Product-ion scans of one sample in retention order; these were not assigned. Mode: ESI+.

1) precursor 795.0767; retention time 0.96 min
Strong (> 25 %): 644.0145
Medium (5–25 %): 174.0518 645.0186 657.9704
Weak (≤ 5 %): 149.0176 538.9353 175.0308 672.7675 524.9200 679.8880 393.9642 546.8555 135.0025 643.8356 565.0617 360.9146 567.8779 418.9591 513.2919 783.2504

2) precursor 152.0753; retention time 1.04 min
Strong (> 25 %): 152.0718
Medium (5–25 %): 111.0455 110.0602

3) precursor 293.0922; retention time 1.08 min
Strong (> 25 %): 160.0610 132.0645
Medium (5–25 %): 161.0665 117.9954 247.0988
Weak (≤ 5 %): 162.0991

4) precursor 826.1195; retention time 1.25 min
Strong (> 25 %): 622.0308 205.0984
Medium (5–25 %): 188.0716 644.0136 206.0959 623.0337 477.9786 212.0697 620.9249 609.4909 461.2219 249.0632 341.0155 748.3792 677.9684 709.8120 746.8450 207.1228 518.8604 760.7448
Weak (≤ 5 %): 205.1892 624.8838 160.0976 205.2539 624.0391 295.9628 749.0740

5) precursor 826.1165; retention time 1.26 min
Strong (> 25 %): 622.0306 205.0937 188.0698
Medium (5–25 %): 189.0735 623.0303 644.0025 206.1009 645.9808 586.9423
Weak (≤ 5 %): 766.5061 684.9989 580.9114 645.0094 292.9211 621.1995 540.0150 617.0030 622.5627 174.9814 640.9792 455.9814 118.0622 621.0285 666.9670 442.4211 622.9631 207.0013 621.9366 686.2014 203.0497 625.1255 785.0480 792.7520 136.0816 622.3588 624.0350

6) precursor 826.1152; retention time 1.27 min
Strong (> 25 %): 622.0278
Medium (5–25 %): 188.0699 205.0993 623.0273 644.0197
Weak (≤ 5 %): 249.0622 119.0690 290.9269 624.0425 118.0649 518.9167 502.9121 750.9167 455.9856 206.1020 602.0208 271.9343 645.0154 250.0564 374.8647 755.1444 681.0192 767.1945 232.9163 470.1153 679.9814

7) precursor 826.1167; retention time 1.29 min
Strong (> 25 %): 622.0272 205.0966
Medium (5–25 %): 623.0312 188.0684 624.0549 206.0959
Weak (≤ 5 %): 622.9744 689.0781 203.0461 134.9999 146.0556 432.6511 562.7797 249.0529 540.9957 780.5181 606.8268 518.1143 623.0842 743.0919 277.8983 621.8123

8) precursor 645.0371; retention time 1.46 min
Strong (> 25 %): 175.0385 491.0943 375.9621 560.8980 472.8389 514.9676 467.0891 406.9964 623.0236 461.9872

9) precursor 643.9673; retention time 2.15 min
Strong (> 25 %): 162.0168 512.9586 211.0182 512.4845 571.8273 528.8823 360.8428 602.0040 602.0751 450.7799 545.3950

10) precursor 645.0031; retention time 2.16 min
Strong (> 25 %): 621.6097 468.2491 343.0516 384.6747 446.8777 624.7258 461.1689 250.9409 550.9451 585.3326 610.3598 500.8511 309.0914 485.9445 586.4329

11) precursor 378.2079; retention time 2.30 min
Strong (> 25 %): 328.6721 378.2090 333.1935
Medium (5–25 %): 329.1783 227.1003 159.0911 324.1509 169.1334 197.1289 133.9653 260.8221 299.1515 319.2214 158.0607 330.1764 334.0433 290.9672 376.2230 329.6863 147.1124 199.1156 344.9704 153.0323 216.0760 334.1862
Weak (≤ 5 %): 201.0760 266.1030 364.1848 316.1621 358.0510 211.1395 316.1196 330.8258 270.1187

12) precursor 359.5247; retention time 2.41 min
Strong (> 25 %): 120.0811 322.1890 175.1177 210.1232 353.8494
Medium (5–25 %): 254.1604 237.1360 305.1597 329.1432 130.0540 217.1282 102.0919 306.1543 77.0374 290.1492 155.0769 184.0397 196.8976 239.1765 258.2879 244.9799 269.1272 301.0923 318.9852 146.1201 268.1301 129.1103 202.9770 217.0268 285.8762 329.6695

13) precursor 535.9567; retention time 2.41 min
Strong (> 25 %): 535.9621 529.0638 377.2221 92.0541 529.7827 402.1913 412.1932 354.9390 498.9709 195.1088 158.0935 275.1004 509.7636 280.1698 401.9636 201.0788 232.9711 473.9409 498.8542 514.8599 350.2144 480.1543 221.0552 275.8901 310.9684 330.9308 494.2370 403.2089 337.0886 389.1533 419.2393

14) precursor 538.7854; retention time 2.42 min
Strong (> 25 %): 538.7858
Medium (5–25 %): 204.0952 530.7737 402.2242 536.6156 291.1561 234.1727 435.1580 190.0938 402.1043 419.2468 536.2566
Weak (≤ 5 %): 388.0983 313.1990 498.7494

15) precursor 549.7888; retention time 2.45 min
Strong (> 25 %): 549.7876
Medium (5–25 %): 296.1487 324.1473 175.1175 110.0714 159.0934 271.1796
Weak (≤ 5 %): 138.0652 540.7901 488.3213 251.1278 169.0725 216.0968 470.2183 165.0802 384.2595 170.0578 341.1812 278.1297 325.1512 199.0700 254.1515 270.1090 476.2484 436.1882 199.1811 542.2855 506.7650 357.1387 481.2643 356.1788 413.0251 541.2867 83.0553 472.7375 426.1989

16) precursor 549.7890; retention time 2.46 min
Strong (> 25 %): 549.7895
Medium (5–25 %): 110.0695 296.1474
Weak (≤ 5 %): 175.1200 324.1428 138.0639 111.0706 316.1263 159.0916 306.1249 473.2554 271.1757 540.7862 541.3008 443.2363 484.2500 93.0477 251.1259 297.1505 86.1006 246.1086 278.1294 463.7305 253.1637 459.2473 183.0893 279.1236 357.1350 238.0851 392.1683 538.0215 116.0717 199.0700 218.1198 258.1028 280.1308

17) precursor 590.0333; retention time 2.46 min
Strong (> 25 %): 240.1354 585.7809 586.0235 120.0814 586.2793 497.2040 590.0316 268.1264 585.5322 523.7573 382.1802 383.1819 576.7667 548.2769 548.7672 326.1140 338.1507 581.2889 327.1021 523.5020 525.2936 310.0630 337.1517 533.6182 539.6094 544.0162 547.7629 568.8057 121.0826 540.2795 570.4743 582.6323

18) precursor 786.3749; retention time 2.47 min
Strong (> 25 %): 786.3759
Medium (5–25 %): 781.0795 268.1264 540.1500 642.8506 774.4087 382.1732 691.6528 697.6556 744.3855 508.5063 155.0742 569.3237 611.3678 716.8846 129.0999 559.2162 743.6769 776.0555 337.9386 549.2492 615.9769 427.1487 728.8754 175.0374 232.8986 238.0827 687.6441 697.3220 204.0184 495.0204 707.2731 774.6864 362.0308 478.0067 716.0905

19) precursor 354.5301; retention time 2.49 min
Strong (> 25 %): 120.0801 195.1115 157.1076 254.1593 322.1851
Medium (5–25 %): 293.0104 175.1173 251.1602 112.0966 179.9955 330.6745 264.1604 285.9933 299.1584 193.0027 196.1293 208.1187 237.1172 140.0783 172.0629 220.7751 240.0217 120.0550 331.0642 348.1847 333.1993 277.0213 122.0174 353.0184 331.1749

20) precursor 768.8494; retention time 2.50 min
Strong (> 25 %): 768.8445 645.3304 445.2479
Medium (5–25 %): 460.1665 574.2877 331.1254 517.1869 187.0704 388.2359 226.0798 632.2142 676.3095 446.1467 432.1679 588.5065 253.1192 314.9955 548.9674 766.0623 428.1387 758.4197 761.2798 175.1120 491.2739 766.3343 428.2419 628.7522 707.2340 312.1158 372.1308 765.7141 766.2275 303.1414 255.1501 557.2785 575.9796

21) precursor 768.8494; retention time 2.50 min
Strong (> 25 %): 768.8510
Medium (5–25 %): 574.2930 759.4310 646.3387 758.4225 446.1504 645.3359 759.8493 231.0649 445.2432 674.6171 715.3831 766.7087 733.8516 760.2124 187.0678 561.1802 658.9189 766.2103 760.3594 765.7227 393.1705 766.2905 408.1496 452.2352 697.3348 604.0500 738.0543 240.1379 345.9424 676.3004 229.0726 302.1066 351.1344 414.0903 716.3203

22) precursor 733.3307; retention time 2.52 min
Strong (> 25 %): 733.3314
Medium (5–25 %): 645.3270 574.2951 182.0842 187.0704 440.1771 239.1012 497.2012 543.1749 240.1375 389.1311 175.0692 242.0810 445.2510 361.1362 708.2520 136.0755 185.0550
Weak (≤ 5 %): 182.0549 312.1262 165.0566 263.1056 203.0657 633.3023 353.1474 664.2378 632.2993 655.9306 646.3334 428.1277 388.2231 268.1121 647.3332 240.1024

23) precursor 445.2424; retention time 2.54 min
Strong (> 25 %): 201.1229 229.1176 328.1886 241.1323 202.1252
Medium (5–25 %): 230.1202 330.1975 155.0785 225.0432 294.1783 131.0898 443.1907 323.2104 329.1820 269.1290 227.1227 156.1000 203.1272 295.1849 331.1955 195.1113 282.1552 185.0972 200.0730 328.1510 360.6577 201.0922 252.0898 351.0798 329.2115 416.1935

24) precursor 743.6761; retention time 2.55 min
Strong (> 25 %): 743.6767
Medium (5–25 %): 680.3557 240.1337 337.1505 497.1987 738.0076 680.8451 737.6740 736.3779 510.1489 654.3079 307.1654 382.1650 566.6078 605.8254 87.0509 344.1744 681.3607 344.1217 679.3539 338.1611 732.3650
Weak (≤ 5 %): 732.0133 686.0161 738.6599 740.2809 106.0498 214.1210 279.1252 735.6902 182.0809 681.8638 532.1292 741.0420 677.8257

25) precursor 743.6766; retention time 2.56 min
Strong (> 25 %): 743.6738
Medium (5–25 %): 738.3355 680.3469 240.1347 497.1981 737.6665 382.1707 337.1494
Weak (≤ 5 %): 680.8447 681.3524 268.1281 737.9916 504.7744 651.8434 648.9672 654.3005 732.3245 354.1729 212.0650 461.2588 578.3110 740.2776 120.0775 334.1361 664.3486 344.1790 737.3391 439.1221 569.7979 480.1649 183.1524

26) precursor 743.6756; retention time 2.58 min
Strong (> 25 %): 743.6794
Medium (5–25 %): 680.3495 240.1331 578.3038 497.1974 738.0167 337.1519 680.8480 738.3403 737.6663 268.1319 726.3334 504.7694 681.3440 671.3375
Weak (≤ 5 %): 354.1803 510.1764 312.1219 425.7383 569.8018 737.3377 117.1029 529.1721 654.9611 230.0734 344.1784 723.4332 238.0777 496.9409 578.2514 594.2951

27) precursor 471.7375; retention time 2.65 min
Strong (> 25 %): 86.0960 132.1027 324.1400 296.1496 87.0989
Medium (5–25 %): 384.1652 316.1328 110.0710 325.1509 352.1654 255.1484 435.1746 306.1114 208.0937 319.1230 141.0137 397.6814 401.9924 397.1899 437.1772 197.0201 299.1031 350.1575 173.1289 150.0645 399.1929 440.1415 131.0671 248.1704 403.1498 404.1582

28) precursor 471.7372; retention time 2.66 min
Strong (> 25 %): 86.0958 132.1009
Medium (5–25 %): 397.1810 296.1477 324.1451 306.1228 133.1028 245.1873 435.1765 397.6914 453.1844 110.0682 332.2141
Weak (≤ 5 %): 173.1284 152.0795 87.1005 251.1243 297.1494 454.1855 406.1877 183.1012 349.1587 138.0624 201.1228 225.0931 166.0817 159.0938 295.0901 385.1430 436.1344 383.1837 420.8576 270.1165 341.6559

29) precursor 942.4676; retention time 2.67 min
Strong (> 25 %): 942.4709
Medium (5–25 %): 698.2843 197.0143 716.3158 622.0280 453.1955 216.0998 885.8143 766.8582 940.9177 811.3697 805.3978 593.2392 339.1269 793.3619 808.2625 866.1996 404.1566 436.1816 709.3738 784.0237 814.4639 296.1519 332.2281 788.7435 802.5131 536.9870 752.3390 294.9936 426.9230 598.9607 882.9789 316.9869 674.3147 199.0836 324.1518

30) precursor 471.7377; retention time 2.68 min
Strong (> 25 %): 132.1017 86.0960
Medium (5–25 %): 296.1560 245.1851 323.0457 324.1396 406.2014 87.1034 392.1923 397.1919 228.1358 397.6946 426.0939 173.1302 453.1913 306.1534 374.9923
Weak (≤ 5 %): 216.1008 307.1191 315.0176 383.6983 463.7223 270.9264 290.9700 454.3514 259.0779 434.1932 308.7468

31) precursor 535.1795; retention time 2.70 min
Strong (> 25 %): 279.0843
Medium (5–25 %): 280.0863 261.0771
Weak (≤ 5 %): 488.0802 155.0817 473.0578 301.0650 514.2727

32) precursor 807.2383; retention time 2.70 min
Strong (> 25 %): 533.1320 551.1420 515.1205
Medium (5–25 %): 516.1188 741.4576 644.0042 492.1541 233.0529 313.0536 269.0747 552.1353 185.1187 679.1691 601.7427 295.0487 453.0002 304.9918 728.5206 599.0770 514.5813 681.2177 713.0475 274.0796 349.0566 653.5064 251.0586 421.0164 445.0285 261.1441 514.7161 534.1215 597.0529 677.3010 497.0923 277.0458 471.1225

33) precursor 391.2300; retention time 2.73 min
Strong (> 25 %): 391.2294
Medium (5–25 %): 166.0323 389.2210 226.1375 328.9675 388.3994 113.0327 288.9711 289.1587 329.2016 219.1450 291.9387 324.9716 208.0594 323.0550 361.1345 238.9744 239.0944 184.0416 191.1097 229.1234

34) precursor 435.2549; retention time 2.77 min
Strong (> 25 %): 435.2542
Medium (5–25 %): 433.2531 324.9795 369.0144 375.0931 133.0339 301.0695 326.9912 433.0701 376.1413 304.9284 122.0336 223.1649 264.0541 243.0502 387.0104
Weak (≤ 5 %): 180.0360 251.1635 421.0688 389.0955 318.1119 282.9486

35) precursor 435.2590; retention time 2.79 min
Strong (> 25 %): 435.2569
Medium (5–25 %): 162.0066 255.0229 374.8453 263.0553 374.9787 369.9193 173.9673 278.0416 395.0627 431.9883 149.1310 273.0569 300.0386 337.1373 405.1320 254.9275 375.0721 433.3095 296.9418 243.9608 274.1179 275.0938 350.9667 374.0718 433.2538 316.1231 433.2251

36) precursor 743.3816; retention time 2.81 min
Strong (> 25 %): 743.3740 375.1700 226.1159 684.4099 216.0982 358.1425 150.0567 376.1733
Medium (5–25 %): 693.3554 457.2460 737.7058 370.2491 693.6925 377.1729 519.7653 585.3340 694.0358 667.3794 597.3119 242.1486 329.1837 368.9836 133.0296 346.2099 239.1502 622.1745 685.4017 354.1798 695.2939 473.0457 574.6409 621.2450 227.1022 384.2257 467.9824 682.9425

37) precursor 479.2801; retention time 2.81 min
Strong (> 25 %): 479.2833
Medium (5–25 %): 220.0356 392.1897 169.0633 245.0973 383.2323 395.1552 305.0905 272.0591 265.1411 337.0495 205.0388 334.9946 456.1397 306.0713 357.1093 387.1564
Weak (≤ 5 %): 289.0350 309.0038 359.0874 409.0385 225.1573 360.1878

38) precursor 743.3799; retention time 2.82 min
Strong (> 25 %): 743.3799 375.1660 216.0970 226.1153 684.4089 376.1753 358.1425
Medium (5–25 %): 693.6884 356.2272 375.0998 359.1481 104.0514 656.3502 129.1039 260.1066 227.1186 239.1467 329.1926 457.2393 737.7137 150.0220 703.7921 181.1353 370.2439 225.1465 391.2266 585.3497 597.3174 694.0225 698.3942 274.0871 406.1429 439.2610 661.8757 541.2787 185.0893

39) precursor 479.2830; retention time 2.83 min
Strong (> 25 %): 479.2841
Medium (5–25 %): 377.1269 421.1255 377.0874 239.0826 222.0180 365.1885 389.0966
Weak (≤ 5 %): 355.0533 203.0691 307.1250 230.0949 417.1100 439.0128 250.0457 295.9943 322.9931 423.1200 470.3070 234.9354 289.1976 449.6526 151.9790 379.0222 402.1609 426.0309

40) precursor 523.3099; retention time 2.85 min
Strong (> 25 %): 523.3063
Medium (5–25 %): 388.9639 276.9994 521.3035 389.9483 230.9577 301.1136 448.1585 334.0138 386.8690 353.9673 451.9689 326.8609 508.9757 446.9862 485.0932 388.0301
Weak (≤ 5 %): 363.3996 206.8936 389.8518 443.2337 349.2027 372.9554

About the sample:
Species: Homo sapiens
Instrument: maXis
Study: DrugMetabolism
